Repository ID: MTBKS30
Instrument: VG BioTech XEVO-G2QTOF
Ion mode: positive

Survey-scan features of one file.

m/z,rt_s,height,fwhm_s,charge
1180.444,236,1.2e3,2,-
627.181,236,7.9e2,1,-
662.243,236,7.5e2,4,-
483.194,236,4.6e2,1,-
588.273,236,5.5e2,1,-
627.161,236,4.7e2,1,-
225.152,236,1.1e3,1,-
632.234,236,1.0e3,1,-
137.091,236,5.1e2,1,-
476.191,236,1.1e3,1,1
579.210,236,4.5e2,1,-
766.311,236,1.2e3,2,-
1180.484,236,9.7e2,1,-
223.133,236,7.6e2,3,-
134.106,236,4.4e2,0,-
534.276,236,6.0e2,1,-
768.350,236,5.1e2,1,-
534.253,237,5.9e2,1,-
173.129,237,4.6e2,1,-
586.173,237,4.4e2,1,-
624.279,237,9.7e2,1,-
149.131,237,5.9e2,2,-
534.266,237,9.9e2,1,-
163.134,237,6.4e2,3,-
303.039,237,4.7e2,1,-
514.140,237,4.6e2,1,-
363.144,237,1.4e3,3,-
465.115,237,9.0e2,1,-
372.205,237,6.7e2,1,-
370.242,237,6.8e2,2,-
769.341,237,4.4e2,1,-
363.136,237,8.1e2,1,-
177.054,237,1.2e3,4,-
947.263,237,4.9e2,4,-
476.190,237,9.8e2,1,-
650.200,237,8.1e2,1,-
624.292,237,7.0e2,1,-
134.105,237,6.7e2,1,-
286.109,237,4.4e2,1,-
110.020,237,4.4e2,4,-
476.198,237,1.1e3,1,-
578.315,237,5.8e2,2,-
225.149,238,1.0e3,3,-
483.203,238,6.8e2,3,1
947.286,238,6.4e2,3,-
315.143,238,9.6e2,2,-
766.318,238,7.3e2,1,-
483.210,238,4.9e2,1,-
353.200,238,4.9e2,2,-
363.150,238,1.0e3,2,-
627.176,238,5.5e2,5,-
227.164,238,4.3e2,1,-
483.192,238,5.1e2,2,-
889.288,238,6.0e2,2,-
435.158,238,5.8e2,1,-
149.133,238,5.2e2,1,-
649.199,239,9.2e2,1,-
664.206,239,4.3e2,3,-
182.081,239,5.2e2,3,-
253.140,239,4.5e2,1,-
207.066,239,4.2e2,2,-
651.226,239,1.1e3,1,-
206.081,239,6.7e2,3,-
330.134,239,5.4e2,3,-
506.199,239,8.0e2,2,1
449.106,239,4.8e2,2,-
627.167,239,4.3e2,1,-
227.165,239,7.3e2,1,-
534.248,239,5.4e2,1,-
435.113,240,4.5e2,1,-
225.159,240,4.4e2,2,-
544.154,240,9.5e2,1,-
173.128,240,6.9e2,1,-
537.285,240,4.4e2,1,-
652.242,240,1.1e3,1,-
579.202,240,5.3e2,1,-
549.259,240,4.6e2,3,-
571.214,240,9.5e2,1,-
343.077,240,5.3e2,1,-
506.190,240,4.5e2,2,-
652.255,240,5.2e2,1,1
583.154,240,9.4e2,3,-
173.133,240,6.6e2,5,-
506.215,241,5.0e2,1,-
151.111,241,8.7e2,3,-
163.147,241,6.7e2,3,-
578.314,241,6.5e2,2,-
226.181,241,5.5e2,1,-
273.074,241,5.0e2,3,-
435.128,241,1.2e3,1,-
321.147,241,4.3e2,1,-
287.056,241,6.1e2,1,-
435.163,241,5.5e2,2,-
219.102,241,1.2e3,2,1
372.213,241,1.1e3,2,-
651.225,241,1.0e3,1,-
158.961,241,8.7e2,4,-
571.225,241,6.9e2,1,-
206.083,241,6.5e2,1,-
632.202,241,5.0e2,1,-
225.148,241,6.9e2,3,-
285.134,241,6.7e2,1,-
447.190,241,6.2e2,3,-
207.068,241,4.4e2,2,-
447.174,241,5.7e2,1,-
355.098,241,4.5e2,2,-
227.164,242,7.9e2,2,-
652.271,242,4.5e2,1,-
503.240,242,8.6e2,1,-
597.181,242,7.1e2,1,-
449.123,242,4.9e2,1,-
465.116,242,4.6e2,0,-
777.236,242,9.6e2,1,-
227.186,242,7.9e2,1,-
210.155,242,1.3e3,1,-
207.137,242,7.9e2,2,-
499.145,242,6.5e2,0,-
355.100,242,5.0e2,1,-
163.042,242,9.0e2,1,-
177.053,242,5.9e2,1,-
516.184,243,1.0e3,3,-
219.098,243,5.5e2,1,-
778.263,243,8.5e2,2,-
435.132,243,4.9e2,1,-
516.203,243,4.9e2,1,-
151.113,243,4.2e2,2,-
596.177,243,8.3e2,1,-
649.206,243,4.3e2,2,-
664.210,243,9.0e2,3,-
611.158,243,6.0e2,1,-
227.163,243,1.1e3,1,-
648.224,243,8.8e2,1,-
175.148,243,7.4e2,3,-
503.262,243,7.3e2,1,-
666.222,243,6.4e2,1,-
491.161,243,4.4e2,2,-
205.121,244,4.6e2,1,-
433.113,244,4.4e2,1,-
177.127,244,1.3e3,2,-
516.191,244,1.3e3,2,-
182.190,244,1.3e3,2,-
777.250,244,1.2e3,1,-
301.036,244,9.0e2,1,-
666.212,244,7.9e2,2,1
503.238,244,6.5e2,1,-
503.251,244,1.0e3,1,-
503.059,244,5.3e2,2,-
289.070,245,1.4e3,2,-
227.164,245,1.1e3,2,-
517.187,245,4.6e2,3,-
314.138,245,9.3e2,1,-
434.272,245,5.2e2,1,-
223.135,245,1.1e3,1,-
477.185,245,5.6e2,1,-
207.139,245,6.5e2,2,-
373.222,245,7.0e2,1,-
982.373,245,6.6e2,1,1
434.279,245,5.2e2,2,-
924.273,246,5.8e2,3,-
193.161,246,5.7e2,2,-
607.300,246,5.5e2,1,-
924.292,246,8.3e2,2,-
571.215,246,7.6e2,1,-
535.269,246,7.9e2,2,-
606.292,246,1.1e3,1,-
578.299,246,7.9e2,1,-
534.269,246,7.2e2,1,-
899.187,246,6.1e2,1,-
981.376,246,1.4e3,1,-
982.343,246,1.0e3,1,-
173.132,246,8.0e2,3,-
625.186,246,6.3e2,2,-
607.264,246,5.5e2,1,-
571.224,246,1.3e3,1,1
373.220,246,9.8e2,2,-
607.287,246,8.0e2,2,1
982.369,247,1.1e3,1,1
149.133,247,6.3e2,3,-
447.096,247,4.5e2,1,-
210.154,247,8.1e2,1,-
578.331,247,1.1e3,1,-
571.207,247,1.2e3,1,-
285.038,247,6.4e2,1,-
110.019,247,6.3e2,3,-
373.227,247,7.4e2,1,-
450.061,247,5.6e2,2,-
207.138,247,5.1e2,1,-
625.163,247,5.2e2,2,-
899.195,248,5.9e2,1,-
535.279,248,6.9e2,1,-
533.276,248,8.2e2,1,-
477.199,249,7.9e2,2,1
981.374,249,5.5e2,1,-
447.087,249,8.0e2,1,-
667.231,249,6.8e2,2,-
315.147,249,5.0e2,1,-
667.242,249,4.6e2,1,-
625.172,249,5.7e2,1,-
664.209,249,5.5e2,1,-
193.160,249,4.4e2,1,-
